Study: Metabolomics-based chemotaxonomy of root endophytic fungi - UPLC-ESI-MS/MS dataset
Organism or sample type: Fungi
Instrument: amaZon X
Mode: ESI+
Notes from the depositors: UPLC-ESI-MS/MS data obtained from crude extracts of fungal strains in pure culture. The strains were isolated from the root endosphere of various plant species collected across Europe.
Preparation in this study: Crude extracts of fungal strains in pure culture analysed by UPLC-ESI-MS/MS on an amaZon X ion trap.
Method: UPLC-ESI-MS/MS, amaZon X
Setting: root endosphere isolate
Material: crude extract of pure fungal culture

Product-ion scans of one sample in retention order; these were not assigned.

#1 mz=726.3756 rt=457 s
444.9217 46
445.8894 24
458.0425 27
472.9716 30
474.0079 25
484.0077 24
486.9785 135
487.9681 35
500.1031 63
501.1274 21
501.9524 999
502.3310 26
502.9338 281
579.4805 62
579.7986 49
580.1362 27

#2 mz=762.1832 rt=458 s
268.0402 277
350.9283 301
352.9649 172
483.2095 180
502.0536 466
502.8093 198
502.9889 358
503.9584 232
505.5902 263
520.9973 884
535.9858 798
537.0393 999
537.9460 635
538.0480 173
538.7637 175
539.0582 170
551.2094 206
599.3654 302
612.4912 624
616.8031 184
619.1186 213
619.8173 193
648.1885 251
717.3971 339
743.1567 200
743.5284 187
744.1467 252
745.2421 348

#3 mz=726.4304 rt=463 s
444.8348 29
445.8204 25
457.9828 43
472.9424 22
483.9030 26
485.0196 25
486.9432 121
487.9462 35
499.9311 25
501.9477 999
502.9552 215
503.8999 55
579.5278 54
579.8279 32

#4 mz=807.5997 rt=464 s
237.8655 32
500.7603 29
502.8968 36
564.0529 33
580.0590 235
580.2654 30
581.0607 598
582.0580 427
583.0518 100
584.0886 194
673.6260 29
691.1519 57
706.2118 21
724.5544 26
725.0891 103
725.6063 168
726.0501 999
727.0388 696
727.5252 58
727.9758 149
728.2078 38
728.3657 29
763.2507 21
785.7732 23
787.2726 22
788.1850 36
789.2764 21
804.8656 56

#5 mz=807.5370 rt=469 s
500.9604 272
502.0069 361
534.3656 312
560.7125 319
579.9684 548
581.0684 999
582.0269 758
583.0896 954
583.9663 460
636.3038 252
643.2730 458
647.0217 322
662.2105 822
671.6850 289
682.0176 657
693.9469 580
694.1229 694
718.2097 499
723.2112 320
724.2263 408
725.0474 584
725.4003 462
726.8673 281
727.1404 272
760.1202 256
762.3030 606
789.1991 551
790.1105 547

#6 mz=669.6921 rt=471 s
232.9598 365
292.9282 197
296.0220 432
309.7618 322
346.1782 999
395.8338 187
413.8662 232
445.9383 632
448.1154 403
505.8386 236
526.8655 566
542.9604 378
550.2729 178
568.9901 365
571.1475 174
573.1777 262
584.2097 565
613.3966 452
618.1167 485
620.1857 493
621.1464 300
624.2090 582
632.0847 461
637.3134 301
638.0530 241
650.1845 959
651.1409 242
652.3350 919

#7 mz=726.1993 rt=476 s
370.9383 21
418.8782 30
429.9034 24
444.8822 54
445.7509 45
445.9906 30
457.9710 71
472.9531 34
473.8443 46
484.8850 22
486.9442 111
487.8819 36
489.0364 32
500.8508 29
501.9580 999
502.9676 206
503.4204 20
579.3294 28
579.5695 22
580.8949 28
667.2405 21
707.1782 27

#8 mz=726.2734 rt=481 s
413.8707 32
445.7322 43
455.8969 33
458.0263 49
472.9538 82
473.9392 30
476.0026 32
484.1714 41
486.8976 152
487.9051 61
489.9566 48
498.9283 29
501.0242 33
501.9294 999
502.9189 419
503.8742 68
514.0851 27
524.2119 27
531.1157 42
544.9907 37
579.6677 33
581.2828 32
582.0557 28
635.1174 42
641.9002 35
663.3659 36
689.0854 37
707.4022 26

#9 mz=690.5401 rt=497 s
564.0656 32
565.0865 42
586.1121 44
590.0938 226
591.0616 199
592.0901 40
600.1589 28
602.1654 59
603.1368 51
605.0868 32
608.0669 114
609.0878 47
626.1387 31
628.1500 250
629.1645 188
630.1305 47
646.1611 150
647.1687 175
648.1859 40
653.2374 44
654.1621 671
655.1148 361
656.1239 103
670.1590 56
671.1757 33
672.1301 999
673.0976 388
674.0953 76

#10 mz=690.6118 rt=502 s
212.8652 71
476.0557 148
517.1478 65
521.8746 62
536.0855 64
564.0895 66
588.1502 71
589.9331 127
590.8917 96
591.0922 89
602.0348 176
605.4290 84
608.0607 127
611.0898 64
626.0596 102
627.9346 151
628.2565 88
629.0607 122
629.2700 103
647.0980 99
654.0513 436
654.2439 140
655.1797 319
656.1387 85
672.0928 999
673.1727 783
673.4298 63
674.1118 188

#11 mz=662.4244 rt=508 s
299.9930 28
300.9334 24
304.0307 81
312.0427 20
317.9510 21
329.9767 292
330.9572 42
331.1773 32
333.8069 31
347.9966 999
348.9746 148
350.0566 81
449.9552 190
467.9837 29
542.0952 26
560.1239 132
561.0559 48
577.9194 32
578.1450 27
607.5023 32
644.0772 34
644.3021 41
645.2742 79

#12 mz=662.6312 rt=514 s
245.9801 45
246.9276 28
299.9596 49
301.0218 43
302.0382 36
303.9678 59
312.0138 68
318.9594 30
330.0146 195
330.7462 81
330.9048 53
347.9742 999
348.9525 246
374.1162 33
390.1154 28
402.9592 42
406.2117 56
414.1780 34
449.9475 123
450.8950 68
463.9591 28
532.0182 46
542.0668 29
560.1588 132
643.1337 102
644.2477 87
645.0800 71
646.2968 71
